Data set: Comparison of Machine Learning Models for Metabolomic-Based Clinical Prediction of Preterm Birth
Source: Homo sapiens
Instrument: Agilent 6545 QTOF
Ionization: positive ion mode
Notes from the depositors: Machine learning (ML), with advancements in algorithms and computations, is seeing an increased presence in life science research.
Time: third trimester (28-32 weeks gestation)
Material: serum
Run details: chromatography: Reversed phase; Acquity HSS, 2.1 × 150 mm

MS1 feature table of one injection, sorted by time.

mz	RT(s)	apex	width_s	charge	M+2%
853.584	691	6.4e2	10	1	-
460.268	691	6.0e2	10	-	-
348.289	691	1.7e3	4	1	-
325.213	691	3.7e3	5	1	-
533.848	691	1.5e3	12	-	-
517.369	691	1.0e3	7	1	-
473.343	693	1.0e3	6	1	-
438.788	693	8.6e2	10	-	-
429.317	693	8.4e2	6	-	-
512.502	698	2.1e3	6	1	-
511.333	698	2.4e3	11	2	-
508.855	699	9.7e2	12	-	-
331.223	699	1.1e3	4	-	-
606.394	699	1.3e3	13	2	-
425.213	699	7.1e2	3	-	-
228.232	700	7.0e2	4	-	-
603.916	700	6.0e2	11	-	-
103.955	701	2.4e3	89	-	-
311.218	701	1.1e3	5	-	-
416.273	701	8.9e2	8	-	-
549.338	703	6.0e2	3	-	-
105.953	703	9.7e2	90	-	-
493.275	703	7.3e2	4	-	-
584.882	704	8.0e2	12	-	-
297.239	705	2.1e3	4	1	-
584.381	705	1.2e3	12	-	-
341.265	705	1.1e3	4	-	-
315.228	706	3.1e3	4	1	-
581.903	706	6.8e2	12	-	-
385.291	706	6.1e2	3	-	-
111.117	706	2.3e3	4	-	-
199.169	707	3.2e3	3	1	-
489.321	707	1.4e3	12	-	-
371.173	707	6.7e2	3	-	-
595.416	707	6.5e2	3	1	-
332.278	707	1.5e3	6	-	-
489.822	708	8.0e2	13	-	-
486.843	708	6.1e2	12	-	-
361.146	709	7.8e2	4	-	-
303.231	710	1.3e3	4	-	-
313.234	710	1.3e3	4	-	-
359.150	710	1.9e3	4	1	-
146.980	712	3.7e3	90	-	-
562.367	715	1.0e3	12	-	-
352.320	715	8.2e2	6	-	-
335.150	715	2.1e3	4	1	39
329.244	715	1.6e3	5	1	-
279.231	715	6.1e2	4	-	-
562.869	716	7.7e2	11	2	-
473.286	716	2.6e3	4	1	-
496.361	716	1.4e3	3	1	-
573.338	716	6.1e2	2	-	-
466.533	717	1.8e3	6	1	-
317.243	718	6.2e2	4	-	-
355.281	719	1.3e3	9	1	-
311.254	719	2.1e3	9	1	-
467.307	719	1.0e3	8	-	-
124.087	720	1.4e3	55	-	-
350.304	720	8.2e2	6	-	-
541.537	721	9.7e2	6	-	-
489.353	721	7.9e2	4	-	-
509.380	721	7.7e2	3	-	-
460.361	722	1.8e3	4	-	-
475.301	722	7.2e2	3	-	-
540.534	722	2.8e3	7	-	-
327.228	722	2.0e3	5	-	-
305.245	722	7.1e2	6	-	-
459.268	722	2.4e3	3	-	-
226.951	722	2.0e3	3	-	-
90.976	722	1.1e3	3	-	-
140.068	722	7.9e2	5	-	-
421.109	723	6.4e2	3	-	-
329.244	723	1.3e3	4	-	-
326.161	723	1.1e3	4	-	-
575.411	723	1.0e3	5	1	-
537.339	724	6.7e2	3	-	-
485.111	724	3.2e3	3	1	21
507.291	724	1.1e3	4	-	-
531.384	724	1.0e3	6	-	-
508.187	724	8.7e2	4	1	-
540.354	726	8.0e2	13	2	-
487.358	726	9.2e2	7	1	-
443.332	728	9.7e2	6	-	-
123.092	729	1.3e3	227	-	-
118.122	729	8.7e2	168	-	-
111.020	730	7.1e2	88	-	-
122.096	730	6.1e2	57	-	-
518.342	731	6.4e2	13	2	-
564.387	731	6.0e2	2	-	-
140.068	732	9.6e2	5	-	-
373.210	732	4.4e3	5	1	-
441.199	732	8.3e2	5	-	-
333.275	732	6.0e2	5	-	-
563.354	733	8.7e2	4	-	-
453.154	733	6.0e2	6	-	-
433.254	734	1.4e3	3	1	-
456.330	734	6.6e2	3	-	-
311.150	735	1.4e3	5	-	-
352.177	735	3.3e3	5	1	-
354.172	736	1.0e3	5	-	-
357.239	737	2.5e3	4	1	-
350.304	737	6.1e2	5	-	-
98.961	738	2.9e3	15	-	-
99.969	738	1.4e3	8	-	-
140.995	738	9.7e2	12	-	-
490.351	739	3.2e3	3	1	-
115.964	739	8.6e2	13	-	-
520.580	739	1.1e3	9	-	-
467.275	740	8.2e2	5	-	-
378.298	740	6.5e2	5	-	-
365.160	741	8.1e2	5	-	-
355.223	741	6.3e2	3	-	-
305.246	741	4.6e3	3	1	-
140.068	741	1.4e3	3	-	-
437.192	741	1.1e3	5	1	-
349.210	742	1.9e3	3	1	-
429.153	742	1.2e3	5	1	39
417.197	742	1.0e3	3	-	-
508.580	742	9.5e2	9	1	-
535.395	744	7.3e2	5	-	-
576.330	744	7.2e2	3	-	-
186.980	744	2.1e3	6	-	-
357.239	745	4.7e3	3	1	-
380.314	745	1.8e3	4	1	-
317.246	745	7.4e2	4	-	-
381.203	745	8.7e2	5	-	-
126.967	745	6.4e2	13	-	-
139.987	746	1.1e3	13	-	-
637.304	746	2.6e3	4	1	-
654.330	746	1.5e3	4	-	-
100.956	746	1.0e3	15	-	-
143.959	746	2.7e3	6	-	-
548.393	748	1.1e3	3	1	-
525.317	748	2.9e3	3	1	-
744.263	748	8.2e2	3	1	-
343.222	749	8.7e2	4	-	-
568.565	749	6.6e2	10	-	-
463.338	749	2.5e3	4	1	-
140.068	749	2.0e3	6	-	-
559.395	749	1.4e3	4	1	-
485.321	749	1.1e3	4	1	-
281.247	749	1.0e3	4	-	-
353.265	749	1.0e3	3	-	-
325.210	749	1.0e3	3	-	-
707.375	749	9.2e2	4	-	-
513.353	749	9.0e2	2	-	-
393.197	749	8.6e2	4	-	-
511.335	749	7.1e2	4	-	-
303.228	749	6.5e2	2	-	-
303.153	749	4.5e3	4	1	-
557.378	749	2.0e3	3	1	-
226.951	749	1.7e3	6	-	-
405.153	749	1.5e3	7	1	45
425.135	749	6.1e2	3	-	-
158.964	750	1.5e3	7	-	-
90.976	750	1.5e3	4	-	-
341.159	750	8.0e2	7	-	-
489.353	750	1.5e3	5	1	-
561.410	750	8.1e2	4	1	-
515.369	750	6.1e2	3	-	-
509.380	750	3.0e3	3	1	-
437.192	750	1.3e3	7	1	-
509.320	750	6.9e2	4	-	-
487.338	751	1.6e3	6	1	-
531.362	751	1.3e3	3	1	-
640.343	751	7.5e2	3	-	-
381.203	752	1.3e3	5	1	40
99.969	755	1.3e3	21	-	-
145.955	755	1.1e3	10	-	-
376.317	756	1.5e3	4	1	-
100.956	756	9.2e2	12	-	-
399.393	756	6.0e2	4	-	-
186.981	756	2.0e3	17	-	-
143.959	757	2.5e3	12	-	-
548.611	757	8.8e2	12	-	-
284.910	757	7.5e2	11	-	-
447.271	758	8.6e2	4	-	-
243.884	759	1.1e3	9	-	-
536.611	761	8.9e2	12	1	-
307.262	764	6.2e2	3	-	-
502.352	764	8.0e2	3	-	-
460.268	765	1.2e3	18	-	-
574.408	765	1.0e3	3	1	-
535.323	766	8.5e2	3	-	-
558.398	766	8.4e2	3	1	-
408.307	768	6.3e2	3	-	-
502.388	770	3.5e3	3	1	-
479.312	771	6.8e2	3	-	-
469.387	773	1.3e3	3	1	-
521.418	774	6.0e2	6	-	-
582.206	776	9.4e2	2	1	-
514.444	776	8.7e2	2	-	-
559.129	776	6.8e2	2	-	-
584.487	776	6.1e2	2	-	-
513.351	777	3.1e3	3	1	-
605.375	777	7.7e2	3	-	-
535.333	777	6.7e2	7	-	-
294.938	777	6.4e2	51	-	-
583.393	777	4.2e3	3	1	-
537.411	778	1.5e3	2	1	-
591.385	778	1.0e3	6	-	-
541.384	778	7.9e2	5	-	-
559.394	778	7.9e2	4	1	-
586.502	778	7.0e2	5	-	-
140.068	778	1.3e3	7	-	-
401.135	778	1.1e3	4	-	-
519.306	778	8.5e2	3	1	-
437.191	778	1.4e3	7	-	-
489.353	778	1.2e3	5	-	-
543.399	778	6.4e2	5	-	-
90.976	779	3.6e3	5	-	-
607.391	779	2.8e3	3	1	-
158.964	779	2.6e3	6	-	-
449.140	779	1.0e3	5	-	-
493.324	779	8.9e2	5	-	-
511.335	779	8.0e2	5	-	-
537.350	779	6.3e2	4	-	-
515.369	779	1.5e3	5	1	-
301.210	779	7.8e2	4	-	-
517.128	779	6.6e2	6	-	-
107.966	781	1.3e3	55	-	-
483.267	781	9.7e2	2	-	-
461.286	782	3.0e3	3	1	-
397.214	782	1.2e3	9	-	-
407.331	782	7.6e2	7	-	-
395.219	783	3.3e3	9	1	-
406.328	783	3.2e3	8	-	-
514.445	784	8.8e2	8	1	-
103.955	784	1.7e3	4	-	-
513.351	787	2.7e3	4	1	-
489.354	787	7.2e2	5	1	-
90.976	787	1.8e3	4	-	-
243.941	787	1.5e3	45	-	-
140.068	787	1.3e3	6	-	-
535.395	787	1.6e3	3	1	-
557.377	787	7.8e2	3	-	-
535.332	787	6.7e2	4	-	-
615.458	788	7.5e2	4	1	-
589.442	788	6.8e2	3	-	-
607.390	788	1.9e3	3	1	-
381.211	789	7.9e2	8	-	-
382.204	789	1.4e3	8	-	-
407.168	789	6.8e2	8	-	-
380.208	790	4.3e3	8	-	-
339.182	791	1.2e3	9	-	-
578.403	792	6.3e2	3	-	-
460.268	793	1.2e3	26	1	-
409.234	800	7.2e2	5	-	-
411.231	808	6.8e2	4	-	-
409.234	808	1.7e3	3	-	-
365.135	815	1.1e3	106	-	-
103.955	818	2.6e3	95	-	-
124.087	820	9.6e2	100	-	-
483.306	821	2.0e3	4	1	-
286.906	828	6.6e2	34	-	-
245.879	829	8.7e2	35	-	-
284.910	834	1.6e3	35	-	-
146.980	835	3.9e3	95	-	-
243.884	839	2.5e3	35	-	-
382.224	844	1.3e3	5	-	-
519.401	845	2.6e3	3	1	-
617.473	845	2.0e3	4	1	-
640.549	845	6.7e2	4	1	-
542.476	845	1.5e3	3	1	-
450.211	845	8.1e2	4	-	-
341.198	845	8.9e2	5	-	-
388.210	847	6.2e2	21	-	-
105.953	863	1.1e3	90	-	-
393.296	868	8.7e2	5	-	-
299.138	873	9.3e2	5	-	-
584.261	873	7.0e2	6	-	-
629.233	873	6.7e2	5	1	-
585.269	873	4.7e3	6	1	-
338.341	881	2.9e3	7	1	-
619.489	881	8.1e2	6	1	-
102.954	883	7.3e2	13	-	-
244.885	884	8.9e2	12	-	-
126.967	884	2.9e3	15	-	-
141.983	884	1.8e3	14	-	-
145.955	884	4.6e3	17	1	-
101.964	884	2.3e3	13	-	-
286.906	884	1.7e3	13	-	-
57.934	884	8.5e2	13	-	-
115.964	885	3.4e3	11	-	-
111.020	885	1.5e3	10	-	-
117.959	885	1.2e3	14	-	-
138.980	885	1.1e3	9	-	-
78.999	885	1.1e3	8	-	-
113.947	885	7.2e2	18	-	-
205.969	885	7.0e2	12	-	-
116.972	885	6.4e2	14	-	-
139.987	885	4.9e3	14	-	-
70.991	885	4.5e3	8	-	-
188.978	885	1.1e3	16	-	-
128.963	885	1.0e3	18	-	-
70.495	885	7.1e2	6	-	-
112.018	885	6.6e2	11	-	-
114.956	885	4.6e3	12	-	-
85.941	885	2.9e3	13	-	-
245.879	885	2.4e3	14	-	-
91.008	885	2.0e3	10	-	-
165.991	885	5.9e2	8	-	-
116.952	886	1.8e3	13	-	-
142.991	886	1.6e3	17	-	-
87.936	886	1.1e3	12	-	-
71.990	886	7.9e2	7	-	-
284.910	886	4.6e3	14	1	-
160.949	886	3.6e3	11	-	-
124.964	886	2.8e3	7	-	-
75.945	886	7.1e2	14	-	-
140.995	886	4.9e3	14	-	-
92.503	886	1.4e3	10	-	-
125.972	886	6.8e2	15	-	-
162.945	887	1.4e3	11	-	-
92.006	887	1.0e3	9	-	-
84.945	887	1.6e3	16	-	-
281.247	889	1.3e3	10	-	-
317.267	889	6.5e2	11	-	-
437.266	890	7.7e2	4	-	-
653.427	895	1.6e3	12	1	40
619.489	896	1.0e3	11	-	-
365.134	903	7.3e2	2	-	-
441.296	903	7.2e2	2	-	-
118.122	903	6.8e2	3	-	-
226.951	904	6.9e2	1	-	-
